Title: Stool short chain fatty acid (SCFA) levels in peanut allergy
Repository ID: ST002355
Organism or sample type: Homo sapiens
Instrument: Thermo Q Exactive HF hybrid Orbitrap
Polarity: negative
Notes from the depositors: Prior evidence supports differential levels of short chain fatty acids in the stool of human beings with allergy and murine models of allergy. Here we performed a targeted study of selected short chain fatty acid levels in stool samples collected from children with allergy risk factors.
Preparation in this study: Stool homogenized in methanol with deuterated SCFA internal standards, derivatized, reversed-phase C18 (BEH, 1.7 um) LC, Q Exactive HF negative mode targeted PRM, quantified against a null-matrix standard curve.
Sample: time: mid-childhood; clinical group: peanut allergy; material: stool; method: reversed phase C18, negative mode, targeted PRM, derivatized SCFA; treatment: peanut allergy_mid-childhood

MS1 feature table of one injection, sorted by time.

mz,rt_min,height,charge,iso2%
259.9091,5.04,7.7e3,-,-
286.0752,5.04,9.6e3,-,-
327.0765,5.04,8.5e3,-,-
377.0946,5.04,8.4e3,-,-
168.9472,5.04,7.1e3,-,-
257.0486,5.05,9.3e3,-,-
257.1027,5.05,8.7e3,-,-
165.9295,5.05,7.8e3,-,-
161.0444,5.05,7.2e3,-,-
162.9072,5.05,7.1e3,-,-
206.0564,5.05,1.2e4,-,-
292.0685,5.05,1.2e4,-,-
338.0739,5.05,1.1e4,-,-
266.9942,5.05,8.4e3,-,-
338.1468,5.05,7.5e3,-,-
350.8580,5.05,7.5e3,-,-
355.0642,5.05,6.8e3,-,-
426.8479,5.05,6.3e3,-,-
288.9144,5.06,9.2e3,-,-
242.8748,5.06,8.6e3,-,-
187.9104,5.06,8.1e3,-,-
191.9304,5.06,6.9e3,-,-
231.0869,5.06,6.9e3,-,-
324.9422,5.06,6.8e3,-,-
238.8801,5.06,6.6e3,-,-
165.8933,5.06,6.5e3,-,-
334.1154,5.07,2.3e4,-,-
196.9459,5.07,1.6e4,-,-
463.8955,5.07,1.1e4,-,-
317.9217,5.07,9.0e3,-,-
423.8426,5.07,8.9e3,-,-
319.8887,5.07,8.3e3,-,-
204.9659,5.07,7.9e3,-,-
239.8961,5.07,7.8e3,-,-
321.9421,5.07,7.4e3,-,-
269.9057,5.07,7.1e3,-,-
151.0389,5.07,6.6e3,-,-
174.9956,5.07,1.8e4,-,-
181.0150,5.07,1.2e4,-,-
360.8575,5.07,1.1e4,-,-
247.8897,5.07,8.1e3,-,-
261.8506,5.07,7.8e3,-,-
333.9148,5.07,7.7e3,-,-
245.8926,5.07,7.1e3,-,-
269.0487,5.07,1.3e4,-,-
273.9230,5.07,7.7e3,-,-
213.0373,5.07,7.5e3,-,-
342.9472,5.08,1.1e4,-,-
159.1015,5.08,9.0e3,-,-
246.9230,5.08,7.4e3,-,-
292.9000,5.08,7.0e3,-,-
203.0917,5.09,9.5e3,-,-
284.9061,5.09,7.2e3,-,-
162.9072,5.09,6.8e3,-,-
281.8544,5.09,6.8e3,-,-
387.8756,5.09,7.4e3,-,-
184.8888,5.09,7.3e3,-,-
158.8918,5.09,6.9e3,-,-
214.1441,5.10,8.4e3,-,-
152.9243,5.10,6.3e3,-,-
322.1517,5.11,1.8e4,-,-
299.8408,5.11,7.9e3,-,-
242.8869,5.11,7.7e3,-,-
159.9808,5.11,7.6e3,-,-
198.8849,5.11,7.2e3,-,-
282.9531,5.11,6.5e3,-,-
196.8938,5.12,7.6e3,-,-
314.9236,5.12,7.2e3,-,-
177.8437,5.12,6.3e3,-,-
424.8179,5.12,9.0e3,-,-
308.9116,5.12,7.5e3,-,-
168.9477,5.13,8.4e3,-,-
324.9421,5.13,8.2e3,-,-
333.9149,5.13,7.3e3,-,-
174.9136,5.14,1.7e4,-,-
175.1156,5.14,1.2e4,-,-
352.1623,5.14,8.9e3,-,-
460.8565,5.14,6.6e3,-,-
312.8753,5.14,6.4e3,-,-
312.9350,5.14,7.5e3,-,-
257.1027,5.14,6.6e3,-,-
237.9556,5.15,8.0e3,-,-
209.0118,5.15,7.5e3,-,-
217.9580,5.16,9.0e3,-,-
173.0445,5.16,7.6e3,-,-
367.0422,5.16,2.4e4,-,-
381.0141,5.16,2.2e4,-,-
451.0246,5.16,2.0e4,-,-
378.9954,5.16,1.9e4,-,-
302.0553,5.16,1.5e4,-,-
419.0137,5.16,1.2e4,-,-
430.9904,5.16,1.1e4,-,-
270.0728,5.16,1.0e4,-,-
452.9917,5.16,9.5e3,-,-
301.0747,5.16,6.3e3,-,-
457.0118,5.17,2.4e4,-,-
361.9667,5.17,2.1e4,-,-
383.0074,5.17,1.6e4,-,-
365.0032,5.17,1.4e4,-,-
332.0629,5.17,1.4e4,-,-
369.0393,5.17,1.3e4,-,-
357.0135,5.17,1.3e4,-,-
327.0710,5.17,1.2e4,-,-
363.0031,5.17,1.0e4,-,-
476.9911,5.17,1.0e4,-,-
445.0461,5.17,9.0e3,-,-
354.9748,5.17,8.8e3,-,-
187.9408,5.17,8.6e3,-,-
163.9403,5.17,8.5e3,-,-
484.0306,5.17,8.3e3,-,-
284.9156,5.17,7.3e3,-,-
397.9718,5.17,2.9e4,-,-
383.0276,5.17,2.6e4,-,-
387.9432,5.17,2.3e4,-,-
377.0588,5.17,1.7e4,-,-
317.9216,5.17,7.6e3,-,-
347.0396,5.17,6.7e3,-,-
416.0433,5.18,2.5e4,-,-
450.9948,5.18,1.8e4,-,-
389.9403,5.18,1.5e4,-,-
396.9531,5.18,1.5e4,-,-
417.0165,5.18,1.4e4,-,-
399.9689,5.18,1.2e4,-,-
359.0106,5.18,1.0e4,-,-
222.9188,5.18,8.9e3,-,-
391.0215,5.18,2.8e4,-,-
451.0149,5.18,1.6e4,-,-
465.9591,5.18,1.3e4,-,-
409.0036,5.18,1.1e4,-,-
406.0144,5.18,1.0e4,-,-
187.8879,5.18,9.3e3,-,-
380.9925,5.18,9.0e3,-,-
201.9053,5.18,8.0e3,-,-
457.9831,5.18,7.9e3,-,-
421.0355,5.18,7.4e3,-,-
196.8842,5.18,7.2e3,-,-
322.0401,5.19,2.3e4,-,-
390.0278,5.19,1.1e4,-,-
429.0424,5.19,1.1e4,-,-
438.9983,5.19,1.0e4,-,-
350.8581,5.19,9.0e3,-,-
384.0322,5.19,8.7e3,-,-
432.9908,5.19,8.6e3,-,-
424.8178,5.19,6.4e3,-,-
359.9689,5.19,3.1e4,-,-
216.8886,5.19,8.5e3,-,-
306.8583,5.19,6.3e3,-,-
200.0096,5.20,7.9e3,-,-
313.8803,5.20,7.3e3,-,-
231.0869,5.20,7.2e3,-,-
203.0917,5.20,6.9e3,-,-
198.9218,5.20,6.8e3,-,-
152.9243,5.20,6.5e3,-,-
204.9659,5.21,7.4e3,-,-
162.9072,5.21,7.2e3,-,-
289.8899,5.21,6.5e3,-,-
272.0345,5.21,9.3e3,-,-
238.8706,5.21,8.3e3,-,-
186.9113,5.21,7.5e3,-,-
319.8887,5.21,7.2e3,-,-
356.8303,5.22,7.8e3,-,-
239.8960,5.22,7.5e3,-,-
259.8159,5.22,9.4e3,-,-
251.0781,5.23,1.3e4,-,-
488.8282,5.23,9.7e3,-,-
271.9069,5.23,7.3e3,-,-
356.9405,5.23,6.7e3,-,-
340.8767,5.23,7.2e3,-,-
257.0486,5.24,8.9e3,-,-
157.8619,5.24,8.3e3,-,-
369.8604,5.24,8.1e3,-,-
191.9301,5.24,7.6e3,-,-
168.9473,5.24,6.8e3,-,-
189.0759,5.24,8.6e3,-,-
224.9025,5.25,8.0e3,-,-
366.9303,5.25,7.3e3,-,-
375.8433,5.25,6.6e3,-,-
165.8933,5.25,6.3e3,-,-
352.8729,5.25,8.7e3,-,-
341.9053,5.25,8.0e3,-,-
152.8825,5.25,7.0e3,-,-
196.9210,5.25,6.6e3,-,-
322.8927,5.25,6.6e3,-,-
178.8778,5.25,6.3e3,-,-
266.9942,5.26,9.5e3,-,-
189.9067,5.26,6.8e3,-,-
258.8917,5.26,6.4e3,-,-
390.8916,5.26,6.3e3,-,-
360.1047,5.27,1.1e4,-,-
464.8687,5.27,7.9e3,-,-
163.9403,5.27,6.9e3,-,-
342.8245,5.27,8.1e3,-,-
173.0446,5.27,7.8e3,-,-
162.9072,5.27,7.1e3,-,-
460.8566,5.27,6.8e3,-,-
231.8627,5.28,8.7e3,-,-
158.8918,5.28,7.2e3,-,-
181.0159,5.28,1.2e4,-,-
169.8326,5.28,1.0e4,-,-
355.8550,5.28,8.7e3,-,-
